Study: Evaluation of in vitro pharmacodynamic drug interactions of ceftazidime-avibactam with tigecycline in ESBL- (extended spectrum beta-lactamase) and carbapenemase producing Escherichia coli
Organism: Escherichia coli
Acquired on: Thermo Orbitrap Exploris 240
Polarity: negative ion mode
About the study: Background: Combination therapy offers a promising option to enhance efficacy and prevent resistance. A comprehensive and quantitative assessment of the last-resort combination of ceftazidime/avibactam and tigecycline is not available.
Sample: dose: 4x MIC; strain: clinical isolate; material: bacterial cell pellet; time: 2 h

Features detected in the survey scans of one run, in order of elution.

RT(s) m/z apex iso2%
134 130.0412 1.4e5 -
134 133.0521 1.4e5 -
134 157.0521 1.3e5 -
134 159.0677 1.3e5 -
134 131.0364 1.2e5 -
134 148.0518 1.1e5 -
134 118.0412 1.0e5 -
134 123.0565 9.0e4 -
134 65.9986 8.2e4 -
134 97.0408 7.4e4 -
134 110.0361 7.0e4 -
134 95.0251 6.5e4 -
134 205.0732 6.0e4 -
135 680.4707 1.3e5 -
135 131.0715 7.1e5 -
135 115.0402 1.9e5 -
136 165.0558 1.8e6 -
136 189.1134 9.2e4 -
137 136.8633 1.9e5 -
138 147.0453 8.4e4 -
139 61.9884 2.1e6 -
139 251.2018 4.5e4 -
139 231.9458 1.4e5 -
139 187.0977 1.4e5 -
139 233.9435 9.7e4 -
139 171.8318 7.9e4 -
139 255.9902 4.6e4 -
140 61.9884 2.2e6 -
140 197.0430 1.1e5 -
140 170.0240 6.4e4 -
140 136.8633 2.1e5 -
140 257.1508 9.1e4 -
140 135.0446 7.2e4 -
140 375.1315 5.7e4 -
142 233.1045 9.9e4 -
142 261.1344 6.1e4 -
142 411.1083 5.1e4 -
142 131.0715 2.1e6 -
142 243.1715 3.6e5 -
142 770.4944 5.4e4 -
143 136.8634 2.0e5 -
143 171.8320 8.6e4 -
143 106.0412 6.5e5 -
143 309.1707 4.2e5 -
143 255.2243 8.5e4 -
144 61.9884 2.1e6 -
144 372.1604 1.7e5 -
144 408.1370 1.4e5 39
145 435.1559 1.3e5 -
145 398.1687 1.2e5 -
146 302.0663 1.9e6 29
146 266.0896 1.1e6 -
146 329.0854 4.6e5 -
146 312.0952 4.5e5 -
146 172.0631 5.0e4 -
146 727.5102 5.0e4 -
147 106.0412 7.1e5 -
147 171.0678 1.2e5 -
147 157.0522 7.3e4 -
147 541.1721 6.1e4 -
147 159.0677 4.5e4 -
148 82.9542 1.6e5 -
148 305.0666 6.0e4 -
149 194.0685 4.5e4 -
150 106.0412 1.1e6 -
150 132.8680 7.3e5 -
150 693.9801 1.1e5 -
150 141.0171 1.3e6 -
150 179.0383 1.5e5 -
150 255.1240 1.0e5 -
151 687.9801 3.2e5 -
151 171.8320 1.0e5 -
151 107.0364 8.0e4 -
151 61.0205 7.8e4 -
151 255.2417 5.0e4 -
152 167.8369 3.2e5 -
152 437.1684 1.1e5 -
152 295.1828 5.1e4 -
152 169.8338 2.6e5 -
152 410.1495 1.3e5 36
152 581.5263 5.7e4 -
153 352.2135 3.1e5 -
153 374.1728 1.9e5 -
153 325.2022 9.0e4 -
153 163.9085 9.3e4 -
153 271.1916 7.9e4 -
153 255.2246 7.8e4 -
154 61.9884 2.3e6 -
154 133.9919 3.5e5 -
154 180.9237 5.1e4 -
155 141.0171 1.3e6 -
155 171.0680 9.5e4 -
155 159.1029 1.7e5 -
155 173.8292 4.4e4 -
156 200.1294 6.9e4 -
156 61.9888 5.3e4 -
157 106.0412 1.8e6 -
157 107.0364 9.7e4 -
157 130.0412 7.9e4 -
157 133.0521 6.3e4 -
